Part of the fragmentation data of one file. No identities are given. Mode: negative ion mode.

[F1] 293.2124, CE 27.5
59.012		64
71.013		45
96.959		528
99.080		543
193.123		332
220.147		108
221.154		234
236.106		153
275.202		41
293.212		999

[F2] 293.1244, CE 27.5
59.013		368
71.013		200
85.028		84
85.065		127
89.023		256
101.023		179
113.060		87
119.034		108
131.070		624
293.124		999

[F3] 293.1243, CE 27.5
59.013		374
71.013		207
85.028		75
85.065		152
89.023		234
101.023		135
113.023		83
119.034		73
131.070		673
293.124		999

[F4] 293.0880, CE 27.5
59.013		908
69.033		126
71.013		882
73.028		135
89.023		999
97.028		127
99.008		118
101.023		118
125.023		390
233.066		163

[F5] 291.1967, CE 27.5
73.028		659
291.197		999

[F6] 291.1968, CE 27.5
59.012		55
73.028		31
97.065		968
107.085		36
121.028		50
183.139		40
193.123		234
211.133		824
273.186		62
291.197		999

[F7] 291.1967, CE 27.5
71.049		237
97.065		62
137.096		30
181.123		17
207.139		20
219.139		24
235.169		32
247.207		32
273.186		19
291.197		999

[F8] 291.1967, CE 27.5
93.070		17
97.065		21
121.101		158
125.096		70
141.127		21
185.118		168
197.117		47
209.118		22
211.134		25
291.197		999

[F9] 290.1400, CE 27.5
84.044		32
148.076		70
161.096		152
174.092		26
204.102		999
205.106		62
246.149		40
290.140		24

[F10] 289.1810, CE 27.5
59.012		27
97.065		32
119.086		974
120.089		35
125.096		218
163.039		25
233.155		95
245.191		78
271.170		32
289.181		999

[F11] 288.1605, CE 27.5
93.033		20
108.044		50
109.028		61
119.086		54
134.024		410
135.032		84
136.039		423
137.023		18
176.035		55
288.161		999

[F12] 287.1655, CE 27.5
59.013		25
97.065		22
102.047		32
115.054		43
117.070		999
118.073		51
125.024		34
125.096		106
243.176		23
287.165		728

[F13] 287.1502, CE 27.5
125.023		122
137.024		28
151.112		147
161.024		22
169.123		999
170.126		44
175.040		26
195.102		37
213.113		201
287.149		142

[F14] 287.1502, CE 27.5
125.023		122
137.024		28
151.112		147
161.024		22
169.123		999
170.126		44
175.040		26
195.102		37
213.113		201
287.149		142

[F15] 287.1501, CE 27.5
97.065		23
125.023		62
151.112		154
169.123		999
170.126		50
195.102		41
213.113		201
287.150		147

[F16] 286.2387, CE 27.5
70.028		14
74.060		17
117.070		120
118.050		16
125.023		13
125.096		12
240.233		41
242.212		16
257.155		12
286.239		999

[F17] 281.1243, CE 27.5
59.013		931
71.013		999
73.028		192
85.028		451
89.023		385
101.023		555
113.023		306
119.034		165
161.044		251
281.124		165

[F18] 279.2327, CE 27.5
69.290		42
96.959		5
261.221		9
279.233		999

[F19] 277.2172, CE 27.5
59.012		29
198.192		5
205.159		5
229.242		5
259.207		7
273.141		5
275.203		5
277.217		999

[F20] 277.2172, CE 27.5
59.012		17
277.217		999

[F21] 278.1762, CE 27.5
85.028		23
102.055		28
148.076		46
192.139		999
193.142		49
278.176		146

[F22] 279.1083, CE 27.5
59.012		631
71.012		386
85.028		110
89.023		283
99.044		242
101.023		241
113.023		132
117.055		560
119.034		142
279.108		999

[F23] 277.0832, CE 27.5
58.028		386
74.023		243
130.065		598
131.037		999
144.045		467
146.061		227
148.039		294
174.055		852
190.051		392
277.083		389

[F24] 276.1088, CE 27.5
59.013		410
71.013		999
73.028		294
83.013		142
85.028		417
101.023		626
113.023		374
114.055		209
115.039		107
161.045		250

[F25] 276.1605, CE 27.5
134.097		372
190.123		999
191.127		56
276.160		131

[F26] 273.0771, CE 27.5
93.033		129
95.049		115
97.028		535
123.044		99
135.044		99
187.076		132
189.055		153
205.087		146
229.087		147
273.077		999

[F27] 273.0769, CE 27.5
81.033		299
83.013		95
93.033		113
119.049		243
123.044		490
125.023		139
151.003		54
167.034		999
179.034		89
273.077		581

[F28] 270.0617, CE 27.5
71.012		32
94.029		874
96.959		174
98.955		37
107.037		29
108.044		178
134.024		91
136.039		55
138.019		999
270.062		145

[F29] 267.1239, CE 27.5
57.033		29
59.013		999
71.049		28
87.008		23
161.132		27
163.112		21
207.102		21
223.133		314
224.138		27
267.125		52

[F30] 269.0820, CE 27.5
93.033		61
119.049		999
120.052		32
121.028		30
135.044		21
137.023		44
149.024		162
183.011		24
186.956		33
269.082		78

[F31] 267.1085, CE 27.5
59.013		908
71.013		999
73.028		339
85.028		390
89.023		492
101.023		969
105.055		200
113.023		475
161.045		501
267.108		420

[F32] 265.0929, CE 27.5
59.013		386
71.013		208
85.028		266
89.023		266
101.023		164
103.039		439
113.023		111
119.034		98
132.029		69
265.093		999

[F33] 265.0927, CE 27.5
59.013		526
71.013		274
85.028		281
88.039		51
89.023		276
101.023		164
103.039		402
113.024		110
119.034		101
265.093		999

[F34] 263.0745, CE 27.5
59.013		24
79.956		49
169.065		16
199.113		58
233.028		422
234.035		112
263.075		999

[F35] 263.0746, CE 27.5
59.012		11
79.956		48
169.065		22
170.072		12
199.112		37
233.027		386
234.034		91
263.075		999

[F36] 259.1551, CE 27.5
171.102		68
209.118		999
210.121		92

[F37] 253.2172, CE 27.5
53.080		133
134.611		140
134.895		190
146.374		124
229.498		163
253.218		999

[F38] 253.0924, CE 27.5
59.013		999
71.013		657
85.028		142
87.008		83
89.023		524
101.023		615
113.023		285
119.034		156
161.045		226
253.093		551

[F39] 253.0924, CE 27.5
59.013		999
71.013		690
73.028		78
85.028		160
89.023		640
101.023		747
113.023		306
119.034		175
161.045		232
253.093		633

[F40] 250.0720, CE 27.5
70.030		23
71.013		85
88.039		929
91.054		29
114.019		54
115.003		154
132.029		999
133.033		20
135.044		40
250.072		131

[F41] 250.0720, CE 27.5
71.013		80
88.039		950
91.054		33
114.018		53
115.003		165
132.029		999
135.044		32
250.072		114

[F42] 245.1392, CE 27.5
59.013		999
74.023		23
151.111		49
169.123		53
245.139		214

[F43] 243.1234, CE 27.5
99.008		111
125.096		37
163.112		57
171.102		80
181.123		238
197.118		63
199.133		300
207.102		242
225.113		461
243.124		999

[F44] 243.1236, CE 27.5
73.028		163
99.008		264
125.096		104
163.112		105
181.123		297
199.133		285
207.102		559
225.113		999
226.116		73
243.124		800

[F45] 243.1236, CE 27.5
99.008		158
125.096		58
127.112		56
163.112		94
181.123		234
199.133		575
207.102		385
225.113		770
226.116		61
243.124		999

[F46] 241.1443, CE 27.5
57.033		25
83.049		45
97.065		106
111.080		101
163.112		34
165.128		999
166.131		72
197.154		158
209.118		54
241.144		48

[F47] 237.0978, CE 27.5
59.013		731
71.013		999
73.028		370
83.013		236
85.028		663
99.008		142
101.023		880
113.023		386
161.045		302
237.097		145

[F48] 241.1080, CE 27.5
59.013		59
71.012		51
73.028		55
125.096		40
169.123		999
170.126		70
183.102		35
197.118		195
223.098		94
241.108		354

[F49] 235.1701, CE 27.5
59.012		87
121.028		44
136.052		155
151.076		999
152.079		54
168.042		22
207.175		21
235.170		208

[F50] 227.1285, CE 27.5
57.033		47
83.049		67
95.049		44
97.065		251
149.096		36
151.112		999
152.115		73
195.102		124
209.118		46
227.128		129

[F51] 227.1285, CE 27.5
83.049		81
84.020		34
163.112		53
165.128		42
199.134		31
209.118		999
210.121		88
227.129		50

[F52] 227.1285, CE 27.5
83.049		69
84.020		27
163.112		51
165.128		37
209.118		999
210.121		90
227.128		37

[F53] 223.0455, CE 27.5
57.033		163
59.013		111
71.013		150
83.013		120
85.028		999
101.023		117
111.008		397
129.018		263
205.035		296
223.046		250

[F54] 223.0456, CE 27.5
57.033		209
59.013		122
71.013		167
83.013		128
85.028		999
101.023		116
111.008		480
129.018		282
205.035		332
223.045		270

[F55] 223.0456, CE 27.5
57.033		165
59.013		104
71.013		143
83.013		108
85.028		999
101.023		110
111.008		393
129.018		217
205.035		294
223.045		215

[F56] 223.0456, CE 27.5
57.033		183
59.013		84
71.012		130
83.013		107
85.028		999
101.023		135
111.008		483
129.018		291
205.035		381
223.045		293

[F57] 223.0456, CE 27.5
57.033		204
59.013		103
71.013		159
83.013		119
85.028		999
101.023		126
111.008		456
129.018		257
205.035		277
223.045		242

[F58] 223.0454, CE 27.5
57.033		180
59.013		100
71.013		145
83.013		107
85.028		999
101.023		89
111.008		331
129.018		196
205.035		234
223.046		210

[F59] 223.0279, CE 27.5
59.966		9
74.989		131
75.961		11
93.000		146
149.009		153
150.008		10
193.013		9
206.996		66
208.037		10
223.028		999

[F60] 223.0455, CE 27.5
57.033		263
59.013		100
71.013		145
83.013		175
85.028		999
101.023		120
111.008		406
129.018		255
205.035		200
223.045		158

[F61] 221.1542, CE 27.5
127.075		8
164.083		24
205.123		19
206.126		11
207.139		16
221.154		999

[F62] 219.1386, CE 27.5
111.044		45
125.060		31
161.096		34
163.076		29
189.091		37
201.128		105
203.107		125
204.115		338
205.119		29
219.139		999

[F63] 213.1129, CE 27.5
151.112		134
169.123		999
170.126		70
213.113		133

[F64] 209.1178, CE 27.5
59.013		6
94.029		5
105.962		5
120.021		8
121.028		195
122.032		11
124.039		17
165.127		6
181.122		7
209.118		999

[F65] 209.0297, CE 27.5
57.033		115
59.013		149
71.013		322
72.992		64
85.028		999
89.023		109
129.018		57
133.013		137
191.019		127
209.030		291

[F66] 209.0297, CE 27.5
57.033		119
59.013		164
71.013		366
72.992		71
85.028		999
89.023		132
129.019		58
133.013		133
191.019		110
209.030		231

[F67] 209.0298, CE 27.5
57.033		113
59.013		143
71.013		326
72.992		75
85.028		999
89.023		115
124.039		56
133.013		135
191.019		108
209.029		186

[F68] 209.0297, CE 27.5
57.033		135
58.995		65
59.013		171
71.013		336
85.028		999
89.023		121
129.018		66
133.013		138
191.019		110
209.030		234

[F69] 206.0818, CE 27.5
58.029		999
59.013		34
147.044		32
164.071		289
206.082		190

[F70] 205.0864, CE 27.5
107.049		24
135.044		999
136.047		54
166.026		66
187.076		36
205.086		283

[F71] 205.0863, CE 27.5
107.049		23
134.036		23
135.044		999
136.015		21
136.048		51
166.026		55
187.076		39
191.071		69
205.087		301

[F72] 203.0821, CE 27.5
72.008		189
74.023		353
116.049		999
117.053		48
130.066		29
142.065		248
159.092		104
186.055		28
203.082		324

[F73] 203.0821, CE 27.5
72.008		238
74.023		363
116.050		999
117.053		46
130.065		26
142.065		279
143.069		21
159.092		149
186.055		37
203.082		464

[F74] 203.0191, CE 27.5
69.033		892
71.013		544
72.992		94
85.028		133
87.007		121
95.013		121
97.028		999
115.003		124
141.018		284
203.019		805

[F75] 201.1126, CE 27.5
57.033		48
59.013		107
97.065		134
123.081		67
125.096		999
126.100		57
169.086		29
201.113		97

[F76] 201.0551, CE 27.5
59.012		38
91.018		69
93.033		471
94.037		22
108.021		999
109.029		190
201.055		630

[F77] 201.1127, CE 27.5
57.033		76
59.013		25
69.981		27
111.081		65
137.096		28
139.112		999
140.115		52
183.102		374
184.105		25
201.113		889

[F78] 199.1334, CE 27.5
57.033		24
71.049		32
79.956		191
99.008		38
99.080		19
155.107		49
155.143		43
168.996		65
184.019		300
199.133		999

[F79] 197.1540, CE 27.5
81.033		37
83.049		132
95.049		52
97.065		323
111.080		251
123.008		40
163.112		88
165.128		999
166.131		72
182.021		54

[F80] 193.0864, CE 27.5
85.028		48
101.023		50
134.036		113
135.044		316
161.045		50
163.039		999
164.043		63
178.027		100
178.063		518
193.087		56

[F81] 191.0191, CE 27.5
57.033		52
59.012		64
85.028		848
87.008		508
93.033		126
111.008		999
127.039		64
129.018		67
173.045		44
191.020		145

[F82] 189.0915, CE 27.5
79.054		122
107.049		410
134.036		70
145.102		30
162.031		28
166.026		137
171.081		35
173.060		140
174.068		75
189.091		999

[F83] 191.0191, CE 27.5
57.033		66
59.012		57
85.028		714
87.007		531
93.033		108
111.008		999
127.039		76
129.018		51
173.045		41
191.020		103

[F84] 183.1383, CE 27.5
183.138		999

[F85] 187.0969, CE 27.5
57.033		40
97.065		126
123.081		75
125.096		999
126.100		56
143.107		22
169.086		23
187.097		352

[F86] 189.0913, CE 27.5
79.054		114
107.049		372
134.036		68
145.102		23
159.044		18
166.026		117
171.081		35
173.060		140
174.068		59
189.091		999

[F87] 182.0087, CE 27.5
58.995		23
66.034		23
83.012		20
94.029		999
95.032		38
123.008		40
124.016		26
138.019		202
167.030		27
168.006		33

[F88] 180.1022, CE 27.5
94.065		999
95.068		38
151.003		25
166.026		36
180.102		57

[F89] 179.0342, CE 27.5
87.008		54
107.049		28
134.036		87
135.044		999
136.048		63
161.045		35
179.034		125

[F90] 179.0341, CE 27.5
71.013		87
85.028		67
87.008		270
99.008		92
134.036		61
135.044		999
136.048		61
161.044		148
164.011		58
179.034		173

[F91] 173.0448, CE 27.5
59.013		42
60.992		30
67.018		224
69.033		54
71.013		88
83.049		37
93.033		999
94.037		52
111.044		103
173.045		581

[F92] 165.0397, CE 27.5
59.013		59
71.013		72
72.992		45
75.007		113
87.008		999
99.008		88
101.023		37
105.018		763
147.029		62
165.040		378

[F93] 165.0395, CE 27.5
59.013		80
71.013		79
72.992		54
73.028		33
75.007		156
87.008		999
99.008		113
105.018		767
147.029		68
165.040		412

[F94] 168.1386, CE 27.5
58.028		999
125.023		102
168.138		58

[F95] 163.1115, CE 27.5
91.018		54
93.033		33
119.013		30
119.049		999
120.052		53
135.008		32
163.112		534

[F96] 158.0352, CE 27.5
65.013		12
71.012		7
73.028		7
87.007		6
89.013		7
90.009		12
115.029		8
130.040		7
131.035		13
158.035		999

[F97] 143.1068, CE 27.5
69.033		78
71.013		135
81.034		63
83.049		39
85.028		106
87.007		44
97.028		41
99.045		38
125.023		87
143.107		999

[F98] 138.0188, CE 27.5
108.021		945
109.024		50
111.008		50
138.019		999

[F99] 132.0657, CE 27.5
59.013		25
71.013		921
72.992		266
75.007		21
87.007		24
88.039		126
89.023		82
112.039		20
115.003		999
132.066		30

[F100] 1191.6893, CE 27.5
85.028		56
89.023		105
101.023		175
113.023		85
125.023		83
235.082		97
279.233		743
397.135		999
415.146		359
677.377		52

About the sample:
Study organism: Artocarpus heterophyllus
Mass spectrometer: Q Exactive
Project: Reference metabolome of Artocarpus heterophyllus, several tissues, redundant spectra removed
